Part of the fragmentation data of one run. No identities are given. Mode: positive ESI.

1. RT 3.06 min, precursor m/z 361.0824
76.937: 2 / 90.977: 3 / 110.072: 63 / 123.079: 39 / 124.087: 100 / 221.140: 3 / 225.122: 4 / 282.112: 7 / 307.703: 3 / 307.746: 3 / 307.776: 3 / 361.083: 7

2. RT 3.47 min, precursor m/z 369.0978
76.930: 2 / 76.935: 4 / 76.939: 3 / 90.977: 19 / 158.964: 7 / 210.009: 13 / 226.003: 10 / 228.018: 4 / 239.137: 13 / 253.998: 100 / 267.005: 3 / 272.008: 12 / 295.093: 2 / 307.693: 3 / 307.735: 6 / 307.768: 3 / 310.061: 2 / 323.089: 12 / 328.070: 7 / 346.082: 5

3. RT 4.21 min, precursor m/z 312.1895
76.915: 2 / 76.922: 4 / 76.928: 1 / 76.932: 3 / 76.936: 3 / 84.042: 2 / 90.977: 2 / 127.048: 4 / 153.027: 11 / 179.805: 2 / 182.152: 22 / 208.131: 4 / 225.158: 4 / 251.136: 28 / 251.198: 2 / 265.915: 3 / 307.682: 6 / 307.725: 4 / 307.754: 3 / 312.189: 100

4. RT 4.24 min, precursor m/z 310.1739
76.914: 2 / 76.919: 2 / 76.926: 2 / 76.931: 3 / 76.935: 2 / 83.878: 1 / 90.977: 2 / 91.952: 1 / 99.999: 1 / 127.048: 3 / 153.027: 3 / 180.136: 16 / 206.115: 18 / 223.141: 19 / 244.887: 2 / 249.121: 17 / 286.920: 6 / 307.680: 3 / 307.719: 5 / 307.750: 3 / 307.778: 2 / 310.173: 100

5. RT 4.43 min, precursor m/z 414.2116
76.916: 3 / 76.922: 3 / 76.926: 4 / 90.977: 6 / 284.173: 100 / 307.682: 7 / 307.717: 6 / 310.152: 67 / 327.179: 6 / 353.158: 53 / 414.211: 57

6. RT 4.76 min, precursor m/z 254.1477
76.909: 2 / 76.916: 3 / 76.922: 4 / 76.928: 4 / 76.932: 5 / 76.936: 3 / 82.945: 6 / 84.043: 2 / 84.960: 2 / 90.977: 47 / 104.033: 3 / 153.027: 11 / 167.116: 3 / 183.913: 4 / 193.094: 4 / 203.938: 2 / 207.133: 2 / 212.939: 15 / 213.922: 28 / 230.949: 7 / 231.934: 6 / 254.147: 100

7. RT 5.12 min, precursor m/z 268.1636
76.913: 2 / 76.918: 4 / 76.923: 5 / 80.949: 3 / 84.043: 3 / 86.097: 11 / 90.977: 35 / 138.109: 2 / 153.027: 6 / 158.964: 8 / 181.132: 4 / 199.930: 2 / 201.833: 2 / 203.893: 3 / 221.905: 9 / 227.115: 32 / 227.139: 28 / 227.175: 4 / 268.163: 100

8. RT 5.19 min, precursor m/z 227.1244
86.060: 5 / 86.097: 9 / 90.977: 96 / 158.964: 9 / 161.969: 2 / 185.128: 2 / 209.153: 27 / 227.124: 100

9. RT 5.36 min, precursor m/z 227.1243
86.061: 4 / 86.097: 10 / 90.977: 100 / 114.956: 2 / 117.979: 2 / 158.964: 10 / 161.969: 3 / 162.971: 2 / 209.153: 5 / 227.123: 71

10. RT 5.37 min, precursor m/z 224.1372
87.045: 3 / 90.948: 5 / 97.969: 5 / 113.964: 100 / 114.948: 2 / 131.974: 29 / 137.964: 3 / 141.959: 81 / 154.990: 4 / 155.975: 15 / 156.982: 5 / 159.947: 2 / 159.969: 79 / 174.993: 3 / 177.956: 11 / 182.985: 9 / 200.972: 15 / 224.137: 17

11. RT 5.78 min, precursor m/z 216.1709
76.913: 6 / 76.920: 6 / 76.925: 10 / 76.930: 10 / 76.934: 10 / 92.901: 8 / 92.950: 10 / 133.930: 64 / 151.940: 100 / 152.078: 5 / 169.951: 5 / 173.165: 5 / 174.956: 17 / 177.163: 4 / 199.145: 10 / 216.171: 71

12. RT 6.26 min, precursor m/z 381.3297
76.902: 1 / 76.911: 1 / 76.917: 1 / 76.922: 1 / 76.927: 2 / 90.033: 1 / 90.977: 1 / 129.048: 13 / 131.027: 1 / 145.043: 15 / 147.022: 1 / 185.031: 1 / 307.685: 3 / 307.718: 2 / 324.025: 1 / 347.290: 2 / 363.318: 7 / 365.298: 3 / 381.329: 100

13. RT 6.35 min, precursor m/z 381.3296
76.932: 1 / 113.017: 1 / 129.048: 12 / 131.027: 2 / 145.043: 16 / 147.021: 1 / 242.851: 1 / 307.710: 1 / 307.739: 1 / 307.964: 1 / 340.156: 1 / 347.285: 2 / 363.319: 7 / 365.298: 4 / 381.329: 100

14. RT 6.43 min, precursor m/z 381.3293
95.016: 1 / 95.993: 1 / 113.017: 1 / 129.048: 13 / 131.027: 2 / 145.043: 15 / 147.022: 1 / 307.736: 1 / 345.273: 1 / 347.286: 3 / 363.318: 6 / 365.297: 3 / 381.329: 100

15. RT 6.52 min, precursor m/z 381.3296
113.017: 1 / 129.048: 11 / 131.027: 2 / 145.043: 16 / 147.022: 1 / 345.273: 1 / 347.288: 2 / 363.319: 6 / 365.298: 4 / 381.329: 100

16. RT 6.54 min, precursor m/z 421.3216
85.102: 52 / 86.105: 25 / 87.108: 4 / 90.977: 3 / 127.148: 4 / 149.023: 100 / 150.027: 87 / 151.028: 43 / 167.034: 3 / 168.037: 3 / 216.923: 3 / 307.710: 2 / 307.738: 3

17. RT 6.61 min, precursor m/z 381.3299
113.017: 1 / 121.092: 1 / 129.048: 13 / 131.027: 2 / 145.043: 16 / 147.021: 1 / 202.870: 1 / 307.670: 1 / 307.701: 1 / 340.357: 2 / 347.288: 2 / 363.319: 6 / 365.297: 3 / 381.329: 100

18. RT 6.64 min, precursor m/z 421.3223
76.927: 3 / 76.930: 3 / 80.949: 2 / 85.102: 49 / 86.105: 21 / 87.108: 4 / 90.977: 3 / 149.023: 100 / 150.027: 76 / 151.028: 36 / 167.033: 2 / 168.038: 4 / 216.922: 2 / 263.012: 2 / 307.688: 3 / 307.717: 4 / 307.745: 3 / 372.224: 2

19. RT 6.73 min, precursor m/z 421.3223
76.918: 5 / 76.922: 4 / 76.925: 3 / 80.949: 5 / 85.102: 54 / 86.105: 22 / 90.977: 5 / 146.982: 4 / 149.023: 100 / 150.027: 86 / 151.028: 37 / 168.038: 4 / 226.951: 4 / 307.668: 6 / 307.698: 6 / 307.728: 4 / 321.147: 3

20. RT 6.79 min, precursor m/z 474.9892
76.925: 2 / 292.004: 23 / 293.011: 100 / 307.680: 3 / 307.709: 3 / 323.977: 3 / 349.990: 3 / 371.978: 7 / 377.985: 4 / 395.013: 5 / 396.021: 30 / 474.988: 12

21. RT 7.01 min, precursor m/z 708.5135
149.195: 4 / 174.076: 4 / 309.016: 4 / 327.078: 11 / 383.141: 28 / 439.203: 48 / 480.212: 5 / 495.265: 100 / 551.330: 60 / 607.389: 55 / 663.454: 45

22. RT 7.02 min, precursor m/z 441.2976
76.907: 9 / 76.911: 7 / 76.957: 4 / 80.948: 5 / 91.055: 43 / 175.020: 5 / 181.101: 18 / 241.134: 6 / 263.211: 10 / 304.198: 4 / 315.157: 6 / 396.264: 14 / 441.298: 100

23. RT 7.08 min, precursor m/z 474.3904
77.962: 2 / 80.948: 2 / 91.103: 2 / 97.102: 2 / 102.894: 2 / 133.086: 2 / 156.138: 4 / 177.163: 2 / 217.155: 100 / 244.288: 2 / 275.160: 29 / 276.163: 42

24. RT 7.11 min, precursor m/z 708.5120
327.076: 9 / 383.141: 25 / 439.144: 3 / 439.202: 50 / 459.767: 2 / 495.266: 100 / 551.328: 46 / 607.390: 51 / 663.454: 46

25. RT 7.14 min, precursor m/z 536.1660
91.058: 9 / 91.923: 2 / 149.045: 14 / 167.055: 29 / 221.085: 2 / 223.064: 4 / 225.043: 5 / 239.095: 9 / 281.050: 12 / 283.031: 6 / 299.061: 100 / 344.976: 16 / 359.028: 8 / 415.037: 14 / 503.107: 4

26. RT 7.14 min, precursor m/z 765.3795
76.898: 4 / 76.902: 11 / 76.906: 8 / 85.985: 4 / 160.982: 12 / 203.861: 5 / 215.029: 6 / 325.886: 6 / 327.118: 28 / 345.126: 6 / 380.021: 5 / 443.240: 77 / 446.237: 6 / 464.328: 5 / 465.222: 14 / 714.675: 7 / 765.380: 100

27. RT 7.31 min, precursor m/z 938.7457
85.102: 12 / 141.164: 4 / 149.023: 100 / 167.034: 29 / 307.191: 6 / 447.348: 4

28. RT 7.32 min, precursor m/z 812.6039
85.102: 11 / 149.023: 100 / 167.034: 17 / 205.086: 4 / 307.190: 2

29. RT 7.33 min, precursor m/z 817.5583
171.005: 3 / 189.016: 6 / 329.172: 14 / 371.219: 57 / 469.329: 100

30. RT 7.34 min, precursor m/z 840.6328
85.102: 11 / 141.164: 3 / 149.023: 100 / 167.034: 21 / 205.086: 3 / 307.191: 5 / 349.237: 2 / 444.242: 3 / 447.348: 4

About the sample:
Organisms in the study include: Streptomyces, Micromonospora, Actinomadura, Verrucosispora
Instrument: Q Exactive
Material: bacterial culture crude extract
Strain: PTE-043
Method: Q Exactive, C18, positive mode
Extract: ethyl acetate
Medium: medium A1
Time: 7 days
Study: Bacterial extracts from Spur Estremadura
